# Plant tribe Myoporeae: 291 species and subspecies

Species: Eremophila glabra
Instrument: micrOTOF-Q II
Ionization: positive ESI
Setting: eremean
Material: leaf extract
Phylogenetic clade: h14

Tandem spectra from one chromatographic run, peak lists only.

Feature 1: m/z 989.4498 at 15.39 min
163.041;10
191.072;32
205.088;5
231.100;6
245.117;5
259.134;4
315.198;100
316.199;28
317.207;4
495.234;7

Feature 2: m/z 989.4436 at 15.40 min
163.043;9
191.071;36
192.074;6
205.088;7
259.132;4
315.195;100
316.198;32
477.232;4
495.234;12
496.253;5

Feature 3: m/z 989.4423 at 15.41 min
163.037;12
191.073;28
205.086;12
231.105;4
315.197;100
316.200;23
495.234;14

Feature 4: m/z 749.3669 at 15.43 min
161.112;9
189.083;7
214.126;7
243.137;13
244.147;7
271.201;10
281.188;19
287.159;9
299.202;100
300.204;28
309.182;7
311.161;11
327.154;8
329.176;67
330.181;21
347.185;38
348.198;11
357.230;7
415.179;31
416.173;9
433.183;13
501.363;6
516.334;7
609.352;7
609.407;9
627.360;17
731.387;41
733.549;6

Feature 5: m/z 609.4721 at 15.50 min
107.086;7
109.101;18
119.088;5
133.100;4
135.118;6
145.101;8
147.120;4
159.118;11
163.146;13
173.130;5
185.131;5
187.149;9
199.145;10
201.165;43
202.167;8
213.168;9
215.179;10
227.183;6
229.189;5
269.227;100
270.233;12
271.232;6
287.254;7

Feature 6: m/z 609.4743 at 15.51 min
81.069;5
95.086;7
107.087;4
109.100;18
121.104;5
133.100;6
135.117;5
145.101;9
147.116;6
159.118;14
161.134;6
163.149;4
173.132;7
187.148;12
189.163;12
197.133;5
199.150;7
201.166;37
202.166;11
203.176;5
213.162;24
214.167;6
215.180;5
229.184;5
269.228;100
270.228;28
287.237;15
288.242;7

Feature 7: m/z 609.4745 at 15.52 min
95.085;4
105.072;6
109.101;14
121.102;6
147.118;5
159.117;14
161.137;6
163.147;6
185.128;9
187.147;7
189.161;6
199.158;7
201.167;31
202.169;6
213.162;15
214.165;4
215.182;6
229.188;5
269.226;100
270.230;15
287.236;17

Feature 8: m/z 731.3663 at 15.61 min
161.096;26
173.097;8
187.110;7
189.092;10
191.072;11
215.111;7
219.064;13
243.142;17
271.212;16
281.188;15
281.233;11
282.205;8
285.179;8
299.204;50
300.206;9
311.161;14
329.178;100
330.184;23
347.184;64
348.191;14
367.192;9
385.198;14
415.181;32
416.178;12
486.235;7
609.350;12
627.354;10
628.393;8

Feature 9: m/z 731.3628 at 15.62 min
111.115;11
137.133;9
159.076;11
161.096;44
173.093;8
175.120;9
189.090;25
191.069;14
219.063;14
225.132;9
243.136;12
271.208;13
281.191;19
299.203;58
300.210;9
311.178;11
329.175;100
330.185;20
347.189;89
347.306;9
348.189;25
349.193;8
385.207;16
415.183;32
416.184;18
609.353;13
627.364;16
713.359;12

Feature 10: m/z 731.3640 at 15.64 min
95.086;5
137.130;6
159.080;5
161.096;26
187.075;5
187.119;7
189.090;16
191.068;10
191.099;6
203.074;6
219.067;10
229.124;6
243.142;15
271.204;9
281.195;22
282.195;8
299.201;38
300.198;7
311.161;13
329.177;100
330.177;13
347.188;57
348.198;19
385.200;8
415.180;20
416.179;10
609.355;10
627.372;10

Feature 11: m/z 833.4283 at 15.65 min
171.085;5
187.076;11
229.126;4
243.140;12
244.143;6
257.182;5
271.207;7
281.193;16
297.193;6
299.201;100
300.202;23
301.209;6
485.277;4
542.345;4
579.385;38
580.392;18
581.386;4
597.389;62
598.395;32
599.396;8
599.452;5

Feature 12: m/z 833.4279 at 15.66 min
187.075;11
229.120;5
243.140;12
271.209;5
281.190;14
297.190;5
299.200;100
300.205;24
541.331;5
579.385;32
580.384;15
581.398;5
597.393;59
598.394;25
599.399;7

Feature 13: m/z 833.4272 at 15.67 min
187.079;9
243.140;10
271.207;5
281.193;12
297.181;6
299.202;100
300.204;16
541.329;6
579.382;34
580.391;13
581.382;4
597.395;52
598.394;26
599.417;5

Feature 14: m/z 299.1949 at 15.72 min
81.070;31
105.071;24
119.085;26
145.103;31
157.103;24
159.080;31
159.116;29
161.095;98
161.135;24
171.084;46
173.096;43
173.130;22
183.119;22
185.100;24
187.111;69
189.093;48
199.112;33
199.144;37
201.131;40
201.160;45
210.103;25
211.111;24
215.143;26
225.130;54
239.144;39
271.202;32
281.192;100
282.194;26

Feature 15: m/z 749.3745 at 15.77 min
159.073;7
161.096;12
189.093;10
225.127;8
243.142;17
257.177;10
271.203;17
281.190;32
297.181;14
299.202;100
300.202;16
315.193;8
315.225;9
329.173;78
330.185;25
347.181;36
348.185;12
415.175;41
415.248;8
433.184;11
433.221;14
571.287;11
609.354;8
627.367;21
628.370;9
731.371;42
732.372;28
732.489;12

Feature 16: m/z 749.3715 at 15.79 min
161.099;14
189.086;13
243.145;14
271.212;13
281.190;42
285.186;12
297.184;9
299.202;100
300.211;21
311.178;16
313.177;9
315.196;8
329.177;87
330.177;25
347.180;29
348.193;12
385.199;12
415.178;31
433.192;26
609.368;27
610.355;14
627.374;23
628.375;14
713.372;15
731.382;53
732.373;24
733.356;11
733.415;8

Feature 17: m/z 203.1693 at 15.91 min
67.054;13
69.070;9
79.053;11
81.070;18
91.057;34
93.071;30
94.103;4
95.086;41
104.058;5
105.071;100
106.073;13
107.087;12
109.102;19
117.072;11
119.085;55
120.088;7
121.103;10
123.127;5
131.095;6
133.101;38
135.120;5
145.105;16
147.116;53
148.126;10
159.122;8
160.118;7
161.132;14
173.137;5

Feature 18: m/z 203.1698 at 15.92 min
67.053;16
69.073;9
77.038;7
79.054;14
81.070;22
91.055;50
93.069;18
95.086;33
105.071;100
106.072;13
107.086;26
109.101;15
117.068;6
119.087;44
120.089;8
121.100;12
123.114;5
131.089;11
132.088;8
133.101;49
135.122;5
145.101;17
147.117;61
148.124;8
161.132;22
175.150;7

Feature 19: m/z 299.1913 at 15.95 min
69.071;13
105.067;13
143.084;18
147.079;12
159.081;44
161.097;100
171.082;13
173.096;64
175.113;25
185.096;22
187.112;46
189.091;23
189.123;18
197.101;18
199.113;15
199.141;13
201.126;34
201.161;20
211.111;30
213.126;14
215.146;18
225.128;38
229.162;13
239.149;27
243.172;13
271.203;16
281.191;64
282.193;12

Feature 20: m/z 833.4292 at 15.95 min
187.075;9
189.097;11
243.134;9
271.203;5
281.189;6
297.186;20
298.188;6
299.201;100
300.205;22
457.276;5
485.257;5
541.332;16
542.336;7
569.400;6
579.391;26
580.384;10
597.396;47
598.403;27
599.410;5

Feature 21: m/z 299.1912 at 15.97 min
69.070;19
81.071;14
145.101;19
146.073;17
147.079;14
159.082;53
159.111;17
161.097;100
171.081;29
173.097;53
185.096;22
187.114;61
189.096;16
197.101;16
199.113;16
201.129;39
210.102;17
211.110;26
211.142;19
215.143;23
225.129;46
226.138;16
239.142;30
243.138;16
255.172;16
271.207;20
281.192;78
282.196;21

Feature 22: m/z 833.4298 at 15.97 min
161.096;6
187.076;8
189.092;9
243.140;10
271.207;5
281.191;11
297.184;24
299.202;100
300.204;23
541.333;14
542.326;6
579.377;19
580.395;11
597.389;55
598.401;29
599.388;4

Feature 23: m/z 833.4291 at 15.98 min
187.076;8
189.095;7
243.138;8
281.192;8
297.184;24
298.188;5
299.200;100
300.205;16
541.336;9
542.338;5
579.378;19
580.384;6
597.392;62
598.399;29
599.398;6

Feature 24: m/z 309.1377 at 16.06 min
212.083;7
215.071;5
228.082;5
240.077;100
241.079;16
242.117;7
249.156;5
254.082;5
281.155;16
282.161;8

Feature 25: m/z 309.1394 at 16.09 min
211.077;7
212.088;15
225.086;4
228.077;11
229.083;10
240.079;100
241.084;21
281.152;17
282.157;5

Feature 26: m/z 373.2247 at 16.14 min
67.054;22
81.068;15
83.087;12
95.085;10
105.070;14
107.088;12
109.101;100
123.117;13
135.118;8
145.107;14
147.126;13
157.099;9
159.078;11
159.118;11
161.134;9
173.129;15
185.132;9
187.075;20
187.150;14
199.147;21
213.164;28
215.072;15
215.116;10
227.175;11
229.089;18
243.098;9
269.228;64
313.181;29

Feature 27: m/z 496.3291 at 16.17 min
86.094;6
104.108;87
105.114;5
147.044;5
184.075;100
185.083;7
258.105;4
478.327;8
478.380;5

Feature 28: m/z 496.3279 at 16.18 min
98.979;4
104.107;88
184.074;100
185.072;10
191.068;5
258.116;4
478.323;5

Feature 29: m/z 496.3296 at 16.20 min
104.108;95
105.108;7
125.002;4
184.075;100
185.072;7
313.265;4

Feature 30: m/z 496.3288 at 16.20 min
86.096;7
104.107;85
184.073;100
185.084;5
258.111;6
478.326;11

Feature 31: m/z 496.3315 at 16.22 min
86.094;6
104.108;78
105.111;11
184.075;100
185.076;5
313.269;7
478.323;7

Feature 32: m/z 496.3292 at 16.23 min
86.097;10
104.108;71
184.074;100
313.274;6
478.319;8
479.349;6

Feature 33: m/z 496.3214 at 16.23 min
104.107;78
105.114;6
125.003;5
184.074;100
258.117;5
478.337;11
479.330;5

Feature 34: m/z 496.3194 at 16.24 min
86.099;5
104.107;59
105.110;5
184.076;100
185.075;7
258.105;6
313.275;5
478.333;9

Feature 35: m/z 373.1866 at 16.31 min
67.055;11
81.069;9
83.086;8
109.102;100
110.105;11
121.104;7
121.129;5
145.102;5
146.097;5
159.085;6
159.128;5
177.054;4
177.091;5
187.083;5
193.095;8
203.079;5
205.089;22
207.121;5
229.087;9
229.133;5
269.221;5
285.179;7
313.177;26

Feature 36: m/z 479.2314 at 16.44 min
69.069;6
71.087;6
109.116;4
147.044;16
147.081;8
157.151;4
161.103;6
171.081;6
175.109;5
177.057;9
189.061;5
189.094;5
191.071;100
192.073;7
203.072;12
205.084;21
217.086;7
231.102;11
245.116;14
245.176;4
246.108;6
247.125;4
259.126;10
273.162;4
281.202;5
315.198;10

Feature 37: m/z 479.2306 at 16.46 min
69.071;5
147.042;11
147.082;10
159.074;6
177.055;9
191.069;100
192.079;8
201.129;4
203.068;13
205.086;18
219.104;5
231.102;7
245.116;11
297.187;8
315.197;8
315.244;5

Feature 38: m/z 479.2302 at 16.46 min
69.070;8
123.117;4
147.046;15
147.076;10
173.087;4
177.053;11
191.071;100
192.084;8
203.067;12
205.090;21
206.094;5
231.106;10
245.120;11
247.139;5
259.131;6
297.188;7
315.197;10

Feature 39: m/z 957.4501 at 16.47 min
111.113;4
147.046;6
191.072;28
192.072;6
205.087;8
245.114;5
259.134;4
315.195;100
316.197;18
479.241;4
479.296;4

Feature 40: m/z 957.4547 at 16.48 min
147.043;14
177.057;6
191.071;36
205.086;10
315.198;100
316.203;18
479.245;7
480.239;4

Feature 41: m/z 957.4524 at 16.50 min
147.043;9
177.060;6
191.071;33
205.084;8
297.176;5
315.198;100
316.202;18

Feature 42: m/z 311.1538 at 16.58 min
69.069;34
83.013;74
83.087;15
95.087;50
157.065;62
171.081;21
187.078;12
201.092;22
209.099;11
211.077;34
213.090;15
215.070;100
216.076;15
225.091;29
227.070;18
227.105;14
228.078;11
229.087;38
237.092;23
241.086;39
242.093;13
243.101;16
247.146;10
251.141;20
255.103;18
265.156;15
293.153;30
294.154;13

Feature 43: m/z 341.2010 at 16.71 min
195.088;7
197.091;6
211.112;6
212.118;8
225.131;15
225.175;6
226.130;6
238.132;11
239.145;30
240.156;11
253.158;5
281.191;100
282.194;31

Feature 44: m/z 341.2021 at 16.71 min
97.101;5
183.086;5
197.094;9
211.111;8
212.117;5
225.127;15
226.129;8
238.134;15
239.145;50
240.148;13
253.148;7
281.191;100
282.198;18

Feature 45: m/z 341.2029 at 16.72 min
69.071;8
119.091;5
146.107;5
197.086;8
197.146;5
210.106;5
211.112;12
211.156;7
225.126;14
238.147;5
239.145;43
240.135;6
263.169;6
281.191;100
282.191;21
285.230;6

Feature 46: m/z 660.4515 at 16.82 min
69.074;88
88.035;84
161.096;94
191.065;100
281.189;81
362.309;75

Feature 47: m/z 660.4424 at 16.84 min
189.091;100
227.201;59
243.134;63
311.159;61

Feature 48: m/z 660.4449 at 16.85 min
103.042;81
189.089;79
191.072;85
281.188;100
295.171;90
299.197;81
329.170;76
362.269;73

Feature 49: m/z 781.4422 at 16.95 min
119.086;8
163.149;7
246.144;6
255.213;19
257.272;6
265.193;6
283.209;18
284.195;7
301.212;100
301.371;5
302.222;20
303.222;6
318.909;6

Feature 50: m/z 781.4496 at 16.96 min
119.085;5
255.209;10
257.240;12
283.205;10
301.216;100
302.222;22

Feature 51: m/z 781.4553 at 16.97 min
119.087;6
184.077;4
245.157;5
255.215;11
257.220;10
283.210;9
301.216;100
302.227;23
303.288;4
